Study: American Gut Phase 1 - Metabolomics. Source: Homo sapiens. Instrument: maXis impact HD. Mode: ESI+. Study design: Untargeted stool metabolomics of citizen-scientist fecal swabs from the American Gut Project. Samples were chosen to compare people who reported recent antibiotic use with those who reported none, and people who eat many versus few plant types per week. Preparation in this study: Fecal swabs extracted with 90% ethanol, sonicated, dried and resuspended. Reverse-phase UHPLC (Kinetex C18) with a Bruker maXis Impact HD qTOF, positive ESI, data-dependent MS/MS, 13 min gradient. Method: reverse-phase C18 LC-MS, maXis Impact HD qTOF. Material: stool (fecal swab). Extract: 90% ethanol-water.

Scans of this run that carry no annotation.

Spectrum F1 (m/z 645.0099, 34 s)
[(315.9020,11); (331.1081,14); (353.9347,13); (371.1044,13); (372.0927,12); (379.0584,10); (447.9508,21); (521.3083,14); (544.0162,16); (546.9375,20); (583.2134,9); (588.8297,15); (595.3771,13); (602.0287,15); (612.9424,16); (642.0038,12); (643.2362,100); (645.0151,30)]

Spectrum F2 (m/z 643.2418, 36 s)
[(109.0292,17); (193.9550,16); (199.0548,22); (330.1064,21); (330.9785,15); (350.9451,9); (393.1523,15); (396.0299,13); (454.0950,17); (455.9575,19); (478.9203,9); (502.9030,10); (511.0520,13); (516.9852,9); (552.4982,15); (582.9147,11); (583.0413,10); (584.9795,15); (602.0369,32); (603.2808,15); (619.9661,10); (622.1633,10); (625.2423,11); (634.1457,15); (640.9717,10); (641.5148,22); (643.2463,100)]

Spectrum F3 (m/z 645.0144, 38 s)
[(196.0531,10); (202.8559,8); (227.9239,14); (244.0859,13); (272.9524,12); (333.1461,12); (348.9383,14); (355.8774,10); (361.0939,15); (427.4537,12); (429.9853,10); (453.8687,17); (457.9487,9); (463.1593,8); (490.0362,11); (496.5644,20); (509.8971,11); (515.9833,14); (523.1974,24); (533.9352,14); (568.7503,8); (599.0107,13); (602.0251,15); (643.1160,13); (643.1691,8); (643.2379,100); (645.0212,34)]

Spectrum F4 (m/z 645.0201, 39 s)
[(171.0430,16); (303.1031,10); (321.1898,10); (332.1063,15); (363.1310,11); (371.9618,12); (378.8283,16); (389.1418,13); (391.8846,22); (421.0749,10); (456.9097,10); (463.1604,13); (478.7640,9); (478.9503,17); (479.1989,14); (496.0354,21); (509.7525,15); (523.1885,10); (537.0425,16); (597.7568,11); (604.7237,18); (641.5062,24); (641.9808,11); (642.5155,12); (643.0823,17); (643.1481,12); (643.2408,100); (645.0130,58)]

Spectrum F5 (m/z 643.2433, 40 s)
[(166.0550,9); (195.0277,18); (217.8635,6); (222.0658,9); (243.0839,11); (270.8575,12); (303.9897,12); (321.1058,23); (330.1158,18); (366.8727,10); (401.0835,7); (423.1378,8); (455.8897,7); (457.3823,9); (463.1693,6); (506.2390,10); (515.9846,9); (517.9964,7); (523.2082,8); (526.9340,8); (530.7163,9); (530.9284,14); (537.9990,8); (602.0233,11); (603.0302,12); (623.8639,17); (634.7402,6); (643.2484,100)]

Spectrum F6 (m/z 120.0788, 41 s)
[(93.0658,6); (96.9394,5); (103.0504,12); (120.0807,100)]

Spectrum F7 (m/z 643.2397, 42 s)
[(208.0312,6); (221.0527,9); (259.0458,8); (330.1046,9); (341.0009,8); (365.1314,6); (371.9986,5); (395.1171,6); (414.9661,5); (418.7955,8); (423.1350,9); (424.1596,5); (442.9260,7); (463.1621,5); (480.9755,5); (513.1276,8); (522.0045,9); (535.9710,7); (555.8424,5); (578.6364,7); (586.2353,8); (592.0994,7); (602.0226,13); (603.0202,5); (607.2532,8); (625.2231,12); (629.0508,5); (640.2132,10); (640.9661,8); (641.0094,37); (643.2405,100)]

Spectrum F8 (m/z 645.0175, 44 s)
[(155.0782,10); (183.0608,14); (199.0484,9); (313.9130,19); (331.1136,31); (333.9052,10); (348.9677,10); (370.8318,13); (377.1079,11); (387.3344,15); (411.1624,15); (463.1778,20); (523.2068,8); (538.0028,10); (566.2232,13); (590.1470,15); (602.0176,11); (608.7014,8); (617.9762,9); (625.2162,12); (625.8046,15); (640.9909,17); (643.1426,22); (643.2462,100); (643.3433,18); (645.0153,42)]

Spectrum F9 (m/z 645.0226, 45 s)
[(213.0305,8); (248.8553,5); (307.8513,10); (327.9545,5); (329.8208,5); (355.0356,5); (369.0326,7); (388.0237,4); (395.9485,7); (421.4863,7); (423.0872,5); (423.1559,8); (426.2701,6); (432.0219,10); (476.9948,8); (496.2786,6); (548.8572,4); (580.1100,5); (583.2294,9); (584.2311,6); (603.0343,5); (615.0452,8); (623.9844,7); (642.2386,7); (643.2416,100); (645.0268,34)]

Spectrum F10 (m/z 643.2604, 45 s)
[(97.0312,37); (111.0405,26); (145.0086,32); (149.1296,30); (199.0276,58); (330.1105,100); (331.1053,20); (353.0820,19); (393.7367,33); (406.9960,36); (425.1560,23); (463.1864,41); (493.6841,28); (508.4273,33); (522.2310,44); (540.1716,22); (541.0054,23); (549.2477,19); (569.9146,30); (575.9888,26); (584.1738,19); (602.0311,24); (623.0027,18); (637.9733,28); (641.0124,52)]

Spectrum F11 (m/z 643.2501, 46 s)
[(125.9922,6); (127.0376,7); (143.0718,9); (199.0778,4); (206.8653,5); (218.0298,6); (229.9184,5); (234.0623,7); (236.9497,9); (240.0753,9); (250.9777,6); (255.0594,5); (306.0555,8); (330.1002,22); (331.1070,10); (344.8202,6); (377.3250,8); (390.9987,13); (395.0857,5); (398.9113,4); (425.1611,6); (439.1879,11); (464.8427,8); (501.9875,7); (504.9010,4); (523.2139,6); (531.7159,5); (583.2196,14); (601.9971,6); (602.0366,5); (612.8622,6); (622.0118,4); (625.2354,4); (641.0010,23); (641.5032,15); (643.2418,100)]

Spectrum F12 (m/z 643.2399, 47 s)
[(168.0302,12); (171.9534,6); (221.0152,10); (221.0889,7); (222.1120,7); (229.0660,19); (261.0968,8); (270.9806,8); (321.0935,17); (329.1019,9); (330.1060,22); (353.0328,14); (389.8611,5); (424.1555,5); (434.8410,7); (437.1302,8); (480.5761,7); (481.1893,7); (482.8940,6); (522.0038,6); (533.4190,8); (533.9692,5); (547.8831,5); (563.7509,6); (599.8318,6); (602.0193,11); (602.8496,6); (617.9674,6); (619.9646,7); (621.7233,7); (625.6699,9); (637.9652,6); (640.1722,8); (641.0206,8); (643.2440,100)]

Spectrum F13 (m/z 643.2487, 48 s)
[(159.0015,4); (168.0001,10); (218.0469,10); (219.8466,5); (221.0918,6); (240.0696,9); (287.9500,4); (290.9768,5); (319.0719,4); (321.0977,5); (325.2011,6); (330.0970,11); (342.1484,5); (373.9382,4); (405.1180,4); (424.1478,5); (437.0023,5); (446.8105,5); (457.0179,4); (458.1998,5); (463.1501,5); (471.6962,6); (481.1903,6); (497.1376,4); (524.1415,4); (539.9998,7); (547.1060,5); (582.0233,7); (595.7783,5); (602.0198,4); (637.8911,5); (639.9780,6); (640.0277,5); (641.0072,5); (641.2466,5); (643.2411,100)]

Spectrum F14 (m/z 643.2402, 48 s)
[(144.0715,8); (230.8275,6); (247.9215,4); (296.0634,3); (311.0536,4); (314.9549,5); (320.0235,3); (330.1054,31); (331.1111,9); (331.2169,4); (372.9909,5); (374.9582,6); (429.9486,4); (435.8187,8); (444.9527,3); (463.3828,10); (465.8334,3); (485.8671,3); (492.9897,5); (525.1699,4); (530.0192,3); (530.7457,3); (536.9392,4); (552.9694,3); (575.2629,5); (580.5854,5); (603.0245,6); (607.7098,3); (626.2570,6); (637.9930,3); (641.0005,11); (643.2428,100)]

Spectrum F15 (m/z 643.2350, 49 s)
[(108.9411,4); (141.0613,6); (179.0853,4); (201.0321,4); (206.9673,4); (217.0477,4); (261.0853,4); (270.0781,5); (285.9442,4); (321.2201,4); (326.1007,4); (330.1054,17); (336.9338,4); (354.7917,4); (357.0072,3); (415.9577,4); (423.1422,5); (442.8894,5); (443.1773,4); (472.5356,4); (476.8239,4); (492.4543,7); (500.0969,4); (524.2043,4); (534.4526,9); (535.2355,5); (556.0566,4); (564.8950,4); (602.0294,7); (608.5134,4); (621.8315,5); (625.2220,4); (639.9429,4); (640.2409,7); (641.0041,12); (643.2401,100)]

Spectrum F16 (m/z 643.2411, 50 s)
[(174.0540,7); (197.0284,6); (211.9707,7); (245.0896,4); (257.0583,6); (259.0508,10); (269.9645,4); (308.9406,5); (319.0609,5); (321.1028,9); (330.1088,16); (331.1143,11); (348.8587,6); (351.9495,8); (361.1441,6); (373.2714,5); (416.9613,7); (423.0821,6); (432.8912,5); (444.1251,7); (491.9373,5); (532.3167,9); (537.7925,6); (560.7054,5); (583.2131,4); (601.9929,8); (619.9652,4); (623.0156,6); (641.0127,9); (641.2435,5); (643.2434,100)]

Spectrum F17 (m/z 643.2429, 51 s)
[(147.0594,8); (207.9509,6); (229.8476,11); (231.0127,6); (243.0131,5); (262.9735,8); (285.9575,13); (300.0963,21); (307.9516,6); (309.1117,6); (330.0050,10); (330.1097,23); (331.1083,9); (332.1238,11); (374.9421,7); (405.1271,7); (425.1642,9); (463.1739,7); (478.0952,12); (495.5499,6); (521.9959,14); (561.1667,7); (581.9347,7); (582.0197,5); (595.1105,6); (600.9088,10); (602.0264,16); (603.0209,8); (604.0276,7); (624.2030,7); (625.0206,9); (641.0013,30); (643.2428,100)]

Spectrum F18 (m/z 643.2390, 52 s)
[(133.0959,8); (222.1015,7); (245.0565,7); (249.0793,7); (266.9002,6); (292.8223,7); (293.1342,6); (300.8099,5); (307.6893,5); (310.9416,7); (330.1052,21); (338.9774,6); (344.3936,11); (344.8865,7); (391.9736,6); (451.7953,7); (455.0597,5); (459.5383,5); (460.1327,6); (463.2001,7); (463.2524,5); (463.5048,10); (490.3969,5); (495.1857,6); (510.8181,5); (514.8506,9); (523.1786,6); (524.2017,5); (550.9391,6); (602.0307,7); (603.0207,6); (622.0563,7); (637.9684,7); (640.7377,10); (641.5126,10); (643.2400,100)]

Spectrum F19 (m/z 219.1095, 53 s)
[(176.9437,14); (178.9241,12); (178.9425,14); (189.0105,11); (190.0530,14); (199.0292,17); (200.8620,18); (203.1412,16); (217.1002,65); (219.1092,100)]

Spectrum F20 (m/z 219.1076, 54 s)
[(90.0570,25); (115.0037,38); (134.9592,23); (147.0415,23); (186.9258,26); (217.1022,100); (219.1066,99)]

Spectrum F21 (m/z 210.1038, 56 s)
[(87.0455,12); (89.0569,9); (103.0388,27); (103.0731,23); (133.0812,8); (140.9483,8); (147.0612,6); (163.0956,100); (173.9442,10); (184.9919,5); (186.9635,5); (191.0891,26); (195.1211,7); (196.1277,13); (201.8717,7)]

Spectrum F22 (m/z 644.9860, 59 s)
[(155.0738,13); (172.0409,11); (227.9138,9); (259.1189,6); (261.0888,7); (297.1856,7); (301.1286,10); (313.9551,6); (331.1115,24); (363.1218,6); (363.9863,6); (371.1272,6); (373.1548,7); (395.0408,11); (435.1904,8); (463.1747,9); (474.5670,10); (482.1954,8); (566.0272,6); (599.9507,7); (621.9428,11); (643.1388,5); (643.1881,8); (643.2457,100)]

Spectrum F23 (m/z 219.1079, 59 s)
[(90.0546,38); (125.9846,26); (190.0407,18); (217.1006,100); (219.1116,33)]

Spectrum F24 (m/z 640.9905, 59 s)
[(103.0344,63); (143.0587,53); (144.0600,44); (190.9717,65); (203.0904,100); (221.1026,67); (272.8391,44); (312.9568,44); (317.0580,44); (321.1017,77); (345.0494,60); (355.2130,44); (372.7982,53); (384.7391,40); (399.1441,47); (425.1636,56); (425.7590,67); (450.8916,44); (456.7653,72); (494.8429,65); (522.9258,44); (525.4873,74); (530.0594,74); (538.0062,49); (539.9957,37); (607.5273,79); (622.0433,42); (633.7359,60); (639.0723,37)]

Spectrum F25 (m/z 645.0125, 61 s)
[(241.0117,12); (312.0047,12); (316.9270,17); (323.0875,12); (515.8468,28); (538.0114,9); (568.7675,10); (583.2157,9); (588.0018,9); (605.1390,10); (642.0076,12); (643.1541,11); (643.2411,100); (645.0117,52)]

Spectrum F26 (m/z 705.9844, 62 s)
[(113.0547,8); (147.1002,6); (162.9634,7); (245.9430,8); (312.9783,5); (351.9640,11); (358.8303,7); (374.9644,8); (395.7261,6); (403.9361,8); (442.6810,6); (480.7372,9); (497.9589,9); (500.7099,6); (517.1291,7); (555.8766,8); (573.0728,5); (594.8244,7); (618.3128,12); (622.0202,10); (643.1852,6); (643.8936,6); (644.0129,100); (648.9555,6); (651.1664,6); (657.7459,5); (658.9995,6); (660.2333,5); (705.9771,31)]

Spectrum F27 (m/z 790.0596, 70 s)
[(169.0435,15); (335.1008,5); (366.4469,5); (384.9804,9); (395.9659,6); (396.7561,8); (508.4296,11); (531.1536,6); (539.4442,7); (554.5621,9); (563.9671,5); (567.1031,8); (570.0110,7); (587.0377,5); (607.9049,5); (612.8904,5); (613.8197,7); (631.5114,10); (634.0403,6); (634.9589,8); (639.0504,7); (641.5691,7); (642.4741,10); (643.3828,6); (644.0096,100); (645.0183,35); (662.8972,5); (712.9785,8); (729.9490,7); (770.9965,7)]

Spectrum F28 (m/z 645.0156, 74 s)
[(213.0068,17); (238.9950,39); (259.0799,17); (266.9905,20); (311.8322,32); (330.9423,32); (365.0213,19); (387.0274,36); (478.5649,28); (506.2103,31); (530.8806,29); (583.2182,18); (590.6417,17); (605.0432,19); (619.9473,20); (643.2328,100); (645.0134,69)]

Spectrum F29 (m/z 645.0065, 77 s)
[(153.8018,27); (264.8862,27); (302.9118,28); (331.1212,23); (352.0374,42); (361.9329,22); (414.9538,27); (523.1899,22); (538.6534,25); (543.5532,30); (602.0500,27); (622.0420,19); (624.6259,23); (641.4916,23); (643.2422,100); (643.4227,34)]

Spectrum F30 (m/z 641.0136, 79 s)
[(165.9417,38); (265.9458,29); (279.9674,43); (318.9618,50); (352.0184,34); (375.8036,55); (379.0158,30); (489.1183,29); (520.0043,36); (536.7805,32); (562.0206,45); (602.0232,100); (602.2606,32); (620.1388,70)]

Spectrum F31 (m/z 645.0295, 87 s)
[(175.0298,33); (220.0617,24); (377.1383,37); (392.8281,25); (424.0265,23); (460.9502,23); (463.1795,24); (470.9704,26); (570.1231,25); (595.8552,20); (598.8622,17); (616.1819,25); (626.1837,22); (637.9706,19); (643.2500,100)]

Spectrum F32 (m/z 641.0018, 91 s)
[(186.9585,63); (228.9079,79); (248.9321,89); (353.2039,58); (357.1286,84); (369.0908,71); (384.8307,82); (454.7764,42); (481.9142,45); (514.7850,45); (522.0000,71); (537.1407,42); (544.9164,53); (553.9359,55); (562.0131,66); (564.7303,45); (567.2279,61); (597.9242,79); (602.0216,100); (637.9800,47); (641.0064,74)]

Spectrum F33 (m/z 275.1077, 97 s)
[(101.0261,7); (123.0152,7); (196.0172,6); (210.8842,4); (224.9126,5); (234.9519,11); (256.8980,4); (275.1090,100)]

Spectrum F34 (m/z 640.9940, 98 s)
[(243.0774,88); (292.9475,67); (328.9969,61); (329.8667,58); (330.1098,79); (332.0382,64); (339.3452,91); (346.7510,67); (359.9541,85); (426.8154,67); (442.8224,97); (453.0447,100); (462.3316,100); (516.7526,73); (517.9958,55); (554.9395,70); (597.9581,79); (602.9901,61); (603.0248,58); (606.7213,61); (637.6959,55)]

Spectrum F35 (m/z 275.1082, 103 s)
[(84.9564,2); (136.9270,2); (156.9678,3); (174.8034,3); (191.0170,3); (203.0875,3); (231.0856,2); (268.8914,2); (275.1085,100)]

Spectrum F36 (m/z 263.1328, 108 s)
[(199.1575,5); (208.0980,8); (223.9589,5); (240.8988,5); (245.8907,6); (261.1291,100); (263.1328,33)]

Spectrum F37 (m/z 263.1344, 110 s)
[(261.1286,100); (263.1331,29)]

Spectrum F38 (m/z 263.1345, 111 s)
[(261.1301,100); (263.1342,19)]

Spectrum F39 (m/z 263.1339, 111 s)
[(261.1302,100); (263.1339,19)]

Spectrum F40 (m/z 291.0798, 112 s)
[(110.0656,6); (131.0844,8); (133.0176,6); (159.0275,7); (189.0136,6); (195.0541,9); (214.8603,8); (220.9898,8); (222.0187,5); (227.1982,7); (231.0839,13); (250.0657,5); (262.0275,7); (271.9496,8); (289.0865,100); (291.0766,83)]
